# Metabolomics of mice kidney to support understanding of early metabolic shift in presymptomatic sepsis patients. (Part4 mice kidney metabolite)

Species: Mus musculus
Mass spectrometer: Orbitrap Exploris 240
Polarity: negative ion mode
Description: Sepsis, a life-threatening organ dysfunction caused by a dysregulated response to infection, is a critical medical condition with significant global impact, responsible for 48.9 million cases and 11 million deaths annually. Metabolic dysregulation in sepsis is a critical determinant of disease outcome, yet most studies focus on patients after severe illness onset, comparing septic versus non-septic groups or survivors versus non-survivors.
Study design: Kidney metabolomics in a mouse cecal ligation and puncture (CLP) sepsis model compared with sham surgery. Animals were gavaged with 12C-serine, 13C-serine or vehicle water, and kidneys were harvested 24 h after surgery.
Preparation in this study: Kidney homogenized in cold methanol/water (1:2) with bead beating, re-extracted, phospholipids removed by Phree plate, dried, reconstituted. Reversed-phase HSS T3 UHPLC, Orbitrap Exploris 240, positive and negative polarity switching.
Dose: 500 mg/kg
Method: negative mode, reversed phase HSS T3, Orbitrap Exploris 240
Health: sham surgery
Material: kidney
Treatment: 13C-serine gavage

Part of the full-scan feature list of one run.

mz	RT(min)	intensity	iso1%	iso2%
747.692	7.83	4.9e4	-	-
257.919	7.83	4.5e4	-	-
520.910	7.84	3.8e4	-	-
119.908	7.86	2.6e5	-	-
447.134	7.86	6.3e4	-	-
397.138	7.86	5.9e4	-	-
355.158	7.86	5.2e4	-	-
576.862	7.86	3.8e4	-	-
792.690	7.87	1.0e5	-	-
396.891	7.87	9.8e4	-	-
465.787	7.87	5.6e4	-	-
86.947	7.87	4.6e4	-	-
358.841	7.87	4.3e4	-	-
620.763	7.88	9.0e4	-	-
556.720	7.88	3.6e4	-	-
556.764	7.89	4.8e4	-	-
315.181	7.90	7.9e4	-	-
346.863	7.90	4.0e4	-	-
420.251	7.91	1.7e5	-	-
437.241	7.91	1.0e5	-	-
316.875	7.91	7.0e4	-	-
102.957	7.91	4.0e4	-	-
476.776	7.92	1.5e5	-	-
114.949	7.92	3.6e4	-	-
223.901	7.93	7.7e4	-	-
260.917	7.94	4.7e4	-	-
328.827	7.95	1.1e5	-	-
222.841	7.95	3.9e4	-	-
438.099	7.96	1.5e5	-	-
223.134	7.96	8.7e4	-	-
407.169	7.96	7.6e4	-	-
275.906	7.96	6.4e4	-	-
198.932	7.96	6.3e4	-	-
236.105	7.96	5.9e4	-	-
398.887	7.96	3.8e4	-	-
428.070	7.98	1.9e5	24	39
418.041	7.98	1.1e5	-	-
239.067	7.98	9.4e4	-	-
349.903	7.98	4.1e4	-	-
544.818	7.98	3.9e4	-	-
541.824	7.98	3.9e4	-	-
435.206	7.99	8.2e4	-	-
386.860	7.99	4.1e4	-	-
83.931	8.01	7.2e4	-	-
147.947	8.01	6.6e4	-	-
197.924	8.01	4.0e4	-	-
239.129	8.02	3.0e5	-	-
195.139	8.02	7.9e4	-	-
195.874	8.02	6.0e4	-	-
598.854	8.02	5.0e4	-	-
622.761	8.02	4.6e4	-	-
437.222	8.02	3.7e4	-	-
331.249	8.03	2.6e5	-	-
618.763	8.03	1.5e5	-	-
185.845	8.03	9.3e4	-	-
473.996	8.03	7.8e4	-	-
452.923	8.03	5.4e4	-	-
463.967	8.03	5.0e4	-	-
194.082	8.04	8.7e4	-	-
312.851	8.04	6.7e4	-	-
688.752	8.04	5.7e4	-	-
429.988	8.05	1.4e5	-	-
243.160	8.05	1.3e5	-	-
419.959	8.05	1.2e5	-	-
502.224	8.05	5.6e4	-	-
443.831	8.06	1.1e5	-	-
530.866	8.06	6.6e4	-	-
482.166	8.06	6.1e4	-	-
601.762	8.06	5.6e4	-	-
271.893	8.06	5.5e4	-	-
487.994	8.06	5.1e4	-	-
178.911	8.06	4.7e4	-	-
458.862	8.07	4.9e4	-	-
219.951	8.09	7.4e4	-	-
223.901	8.09	6.4e4	-	-
339.807	8.09	4.1e4	-	-
492.195	8.10	8.6e4	-	-
601.323	8.10	8.0e4	-	-
226.966	8.10	7.8e4	-	-
220.896	8.10	6.5e4	-	-
390.044	8.11	2.8e5	-	-
380.015	8.11	2.2e5	-	-
334.010	8.11	1.3e5	-	-
344.038	8.11	1.0e5	-	-
382.012	8.11	9.5e4	-	-
369.986	8.11	7.9e4	-	-
227.165	8.12	1.3e5	-	-
362.941	8.12	6.3e4	-	-
346.054	8.12	5.9e4	-	-
394.085	8.12	4.5e4	-	-
336.025	8.12	4.2e4	-	-
310.931	8.13	1.4e5	-	-
209.919	8.13	3.6e4	-	-
411.306	8.14	1.8e5	27	-
457.312	8.14	1.1e5	-	-
556.229	8.14	5.1e4	-	-
284.878	8.14	4.7e4	-	-
294.954	8.15	6.2e4	-	-
524.849	8.17	9.3e4	-	-
542.822	8.17	8.9e4	-	-
548.798	8.17	5.7e4	-	-
141.913	8.18	4.1e4	-	-
327.831	8.18	3.9e4	-	-
163.897	8.19	1.7e5	-	-
129.867	8.19	1.5e5	-	-
183.856	8.19	1.1e5	-	-
223.901	8.19	1.0e5	-	-
121.905	8.19	1.0e5	-	-
184.856	8.19	7.4e4	-	-
127.942	8.19	7.0e4	-	-
136.892	8.19	5.8e4	-	-
496.790	8.19	5.4e4	-	-
295.137	8.19	5.3e4	-	-
120.908	8.19	4.3e4	-	-
197.808	8.19	4.2e4	-	-
390.873	8.19	4.2e4	-	-
162.934	8.19	3.8e4	-	-
191.860	8.21	6.5e4	-	-
104.929	8.21	4.1e4	-	-
173.876	8.21	3.8e4	-	-
406.847	8.22	5.6e4	-	-
724.702	8.22	5.2e4	-	-
147.939	8.22	4.0e4	-	-
123.878	8.23	1.0e5	-	-
554.719	8.23	5.5e4	-	-
478.777	8.23	4.8e4	-	-
190.888	8.23	3.9e4	-	-
194.082	8.24	3.1e5	-	-
533.774	8.24	7.9e4	-	-
473.836	8.24	7.3e4	-	-
593.795	8.24	5.4e4	-	-
204.018	8.24	4.5e4	-	-
540.821	8.25	1.7e5	18	-
686.752	8.25	7.4e4	-	-
160.977	8.25	3.9e4	-	-
325.907	8.25	3.9e4	-	-
678.797	8.25	3.7e4	-	-
474.834	8.26	1.2e5	-	-
471.837	8.26	5.4e4	-	-
191.946	8.26	3.7e4	-	-
404.846	8.27	1.4e5	-	-
505.801	8.27	4.7e4	-	-
624.707	8.27	4.5e4	-	-
470.979	8.28	2.6e5	-	-
456.006	8.28	1.6e5	32	-
525.988	8.28	9.7e4	-	-
446.906	8.28	6.7e4	-	-
437.943	8.28	6.2e4	-	-
445.977	8.28	5.6e4	-	-
502.008	8.28	4.3e4	-	-
582.881	8.28	4.2e4	-	-
756.740	8.28	3.9e4	-	-
149.887	8.29	1.4e5	-	-
384.935	8.29	6.2e4	-	-
624.754	8.29	4.1e4	-	-
278.890	8.29	3.9e4	-	-
245.887	8.30	7.0e4	-	-
489.826	8.30	4.2e4	-	-
738.767	8.30	4.0e4	-	-
171.886	8.30	4.0e4	-	-
326.188	8.30	4.0e4	-	-
257.176	8.31	5.3e4	-	-
353.849	8.31	4.9e4	-	-
660.824	8.31	4.6e4	-	-
524.775	8.31	4.4e4	-	-
131.935	8.31	4.2e4	-	-
529.803	8.33	2.8e5	-	-
158.908	8.33	2.5e5	-	-
228.846	8.33	1.8e5	-	-
219.863	8.33	1.8e5	-	-
338.874	8.33	1.5e5	-	-
219.951	8.33	1.3e5	-	-
240.872	8.33	1.3e5	-	-
106.944	8.33	1.2e5	-	-
515.823	8.33	1.2e5	-	-
114.918	8.33	1.2e5	-	-
226.900	8.33	8.9e4	-	-
209.923	8.33	8.5e4	-	-
93.909	8.33	7.6e4	-	-
143.932	8.33	6.6e4	-	-
350.858	8.33	6.2e4	-	-
223.951	8.33	5.6e4	-	-
132.923	8.33	5.4e4	-	-
181.907	8.33	4.7e4	-	-
162.893	8.33	4.6e4	-	-
227.901	8.33	4.5e4	-	-
486.786	8.33	4.4e4	-	-
251.938	8.33	4.0e4	-	-
114.949	8.33	3.8e4	-	-
243.890	8.34	1.6e5	-	-
302.912	8.34	5.7e4	-	-
476.831	8.34	5.7e4	-	-
219.845	8.34	4.6e4	-	-
426.829	8.34	4.3e4	-	-
324.835	8.34	4.2e4	-	-
209.919	8.34	3.9e4	-	-
440.886	8.35	7.1e4	-	-
592.836	8.35	6.8e4	-	-
470.838	8.35	6.5e4	-	-
269.877	8.35	5.9e4	-	-
619.767	8.35	4.4e4	-	-
496.790	8.35	4.1e4	-	-
576.862	8.35	4.0e4	-	-
157.900	8.36	2.6e5	-	-
186.904	8.36	2.2e5	-	-
230.843	8.36	1.2e5	-	-
209.834	8.36	1.2e5	-	-
241.914	8.36	1.2e5	-	-
201.867	8.36	7.6e4	-	-
125.899	8.36	7.4e4	-	-
174.926	8.36	6.3e4	-	-
259.872	8.36	6.2e4	-	-
142.929	8.36	5.9e4	-	-
143.914	8.36	5.7e4	-	-
176.875	8.36	5.3e4	-	-
222.841	8.36	5.1e4	-	-
197.808	8.36	4.5e4	-	-
229.862	8.36	4.0e4	-	-
215.934	8.36	3.8e4	-	-
494.790	8.37	8.6e4	-	-
466.816	8.37	7.0e4	-	-
237.873	8.37	6.0e4	-	-
523.774	8.37	5.8e4	-	-
484.834	8.37	4.9e4	-	-
295.882	8.37	3.8e4	-	-
307.856	8.38	2.6e5	-	-
253.919	8.38	1.8e5	-	-
484.789	8.38	9.2e4	-	-
511.793	8.38	5.7e4	-	-
622.707	8.38	4.6e4	-	-
573.788	8.38	4.0e4	-	-
197.902	8.39	5.5e4	-	-
342.854	8.39	3.7e4	-	-
462.805	8.40	7.7e4	-	-
670.779	8.40	6.6e4	-	-
310.857	8.40	5.2e4	-	-
189.858	8.40	5.0e4	-	-
672.780	8.40	3.7e4	-	-
271.929	8.41	6.6e4	-	-
324.881	8.41	5.8e4	-	-
330.899	8.41	4.3e4	-	-
242.944	8.42	2.0e5	-	-
521.774	8.42	1.1e5	-	-
155.897	8.42	4.6e4	-	-
754.740	8.42	4.1e4	-	-
271.874	8.42	4.0e4	-	-
328.213	8.44	1.8e5	-	-
159.897	8.44	1.4e5	-	-
286.051	8.44	8.7e4	-	-
439.888	8.44	6.5e4	-	-
325.833	8.44	5.4e4	-	-
326.830	8.45	2.4e5	-	-
393.894	8.45	5.6e4	-	-
534.781	8.45	5.1e4	-	-
497.849	8.45	4.6e4	-	-
263.866	8.45	3.7e4	-	-
199.900	8.46	4.2e4	-	-
299.234	8.47	8.3e4	-	-
205.014	8.47	5.3e4	-	-
309.153	8.47	3.7e4	-	-
556.816	8.48	4.9e4	-	-
328.904	8.49	8.8e4	-	-
488.090	8.49	5.3e4	-	-
617.767	8.49	4.0e4	-	-
333.136	8.50	2.1e5	-	-
350.125	8.50	1.5e5	-	-
401.123	8.50	9.7e4	-	-
488.828	8.50	8.7e4	-	-
387.286	8.50	7.1e4	-	-
176.909	8.50	6.3e4	-	-
411.078	8.50	6.1e4	-	-
173.910	8.50	5.6e4	-	-
219.951	8.51	1.5e5	-	-
338.874	8.51	1.2e5	-	-
146.931	8.51	1.2e5	-	-
498.784	8.51	9.7e4	-	-
656.715	8.51	8.8e4	-	-
175.962	8.51	7.1e4	-	-
165.933	8.51	5.9e4	-	-
132.923	8.51	5.2e4	-	-
89.941	8.51	4.3e4	-	-
474.192	8.51	3.8e4	-	-
517.968	8.52	7.1e4	-	-
604.792	8.53	5.2e4	-	-
586.818	8.53	4.5e4	-	-
120.908	8.53	4.1e4	-	-
226.892	8.54	1.8e5	-	-
235.858	8.54	6.9e4	-	-
191.932	8.54	4.4e4	-	-
203.886	8.56	2.6e5	-	-
433.128	8.56	7.2e4	-	-
443.083	8.56	6.1e4	-	-
382.130	8.56	5.4e4	-	-
216.883	8.56	4.6e4	-	-
365.140	8.57	1.6e5	-	-
247.902	8.57	7.8e4	-	-
589.761	8.57	6.3e4	-	-
536.805	8.57	5.7e4	-	-
165.844	8.57	5.2e4	-	-
256.868	8.57	3.9e4	-	-
482.790	8.58	1.2e5	-	-
233.861	8.58	8.7e4	-	-
514.893	8.58	6.9e4	-	-
610.809	8.58	6.8e4	-	-
170.910	8.58	4.7e4	-	-
402.867	8.58	4.4e4	-	-
163.847	8.59	1.4e5	-	-
411.881	8.59	5.9e4	-	-
121.923	8.59	4.4e4	-	-
212.911	8.60	1.5e5	-	-
216.864	8.60	9.3e4	-	-
213.873	8.60	8.4e4	-	-
312.836	8.60	7.6e4	-	-
174.951	8.60	5.9e4	-	-
511.828	8.60	5.8e4	-	-
225.799	8.60	5.5e4	-	-
165.894	8.60	5.4e4	-	-
235.827	8.60	4.8e4	-	-
190.888	8.60	4.3e4	-	-
227.796	8.60	4.2e4	-	-
436.132	8.60	3.8e4	-	-
458.001	8.60	3.7e4	-	-
150.877	8.61	1.4e5	-	-
193.857	8.61	6.9e4	-	-
507.876	8.61	5.0e4	-	-
172.894	8.61	4.0e4	-	-
489.825	8.61	3.7e4	-	-
183.848	8.62	1.4e5	-	-
349.836	8.62	1.4e5	-	-
456.861	8.62	1.3e5	-	-
233.155	8.62	5.6e4	-	-
193.877	8.63	1.7e5	-	-
180.906	8.63	8.6e4	-	-
602.792	8.63	7.5e4	-	-
526.851	8.63	5.6e4	-	-
327.831	8.63	4.0e4	-	-
297.827	8.64	6.7e4	-	-
210.884	8.64	5.1e4	-	-
174.908	8.64	4.8e4	-	-
285.853	8.64	4.1e4	-	-
288.936	8.64	4.0e4	-	-
223.900	8.65	8.6e4	-	-
212.882	8.65	4.5e4	-	-
541.824	8.67	3.9e4	-	-
199.887	8.67	3.8e4	-	-
316.948	8.68	1.2e5	-	-
388.874	8.69	1.1e5	-	-
448.132	8.69	8.0e4	-	-
313.239	8.70	2.3e5	-	-
458.161	8.70	8.4e4	-	-
161.894	8.70	4.1e4	-	-
192.993	8.71	3.1e5	-	-
534.804	8.71	1.2e5	-	-
375.843	8.71	5.9e4	-	-
283.856	8.71	5.8e4	-	-
171.879	8.71	4.6e4	-	-
210.867	8.71	4.3e4	-	-
624.707	8.71	3.8e4	-	-
203.906	8.72	2.2e5	-	-
508.875	8.72	4.9e4	-	-
161.850	8.73	1.4e5	-	-
191.932	8.73	4.6e4	-	-
238.937	8.74	3.2e5	-	-
529.802	8.74	3.2e5	-	-
123.902	8.74	3.0e5	-	-
169.925	8.74	2.9e5	-	-
279.905	8.74	2.8e5	-	-
420.841	8.74	2.5e5	-	-
338.874	8.74	2.4e5	-	-
133.907	8.74	2.2e5	-	-
303.913	8.74	2.1e5	-	-
200.859	8.74	2.1e5	-	-
219.951	8.74	2.1e5	-	-
131.952	8.74	1.8e5	-	-
91.912	8.74	1.7e5	-	-
214.867	8.74	1.5e5	-	-
122.894	8.74	1.5e5	-	-
223.901	8.74	1.4e5	-	-
146.931	8.74	1.4e5	-	-
88.933	8.74	1.3e5	-	-
515.823	8.74	1.2e5	-	-
242.887	8.74	1.1e5	-	-
106.944	8.74	1.1e5	-	-
293.885	8.74	1.1e5	-	-
175.962	8.74	1.1e5	-	-
228.908	8.74	1.1e5	-	-
498.785	8.74	1.1e5	-	-
371.901	8.74	1.0e5	-	-
281.902	8.74	9.4e4	-	-
525.808	8.74	8.3e4	-	-
406.862	8.74	7.7e4	-	-
163.978	8.74	7.4e4	-	-
207.967	8.74	7.3e4	-	-
158.939	8.74	7.0e4	-	-
136.902	8.74	7.0e4	-	-
453.786	8.74	6.5e4	-	-
103.920	8.74	6.1e4	-	-
114.949	8.74	6.0e4	-	-
89.941	8.74	5.6e4	-	-
446.161	8.74	5.6e4	-	-
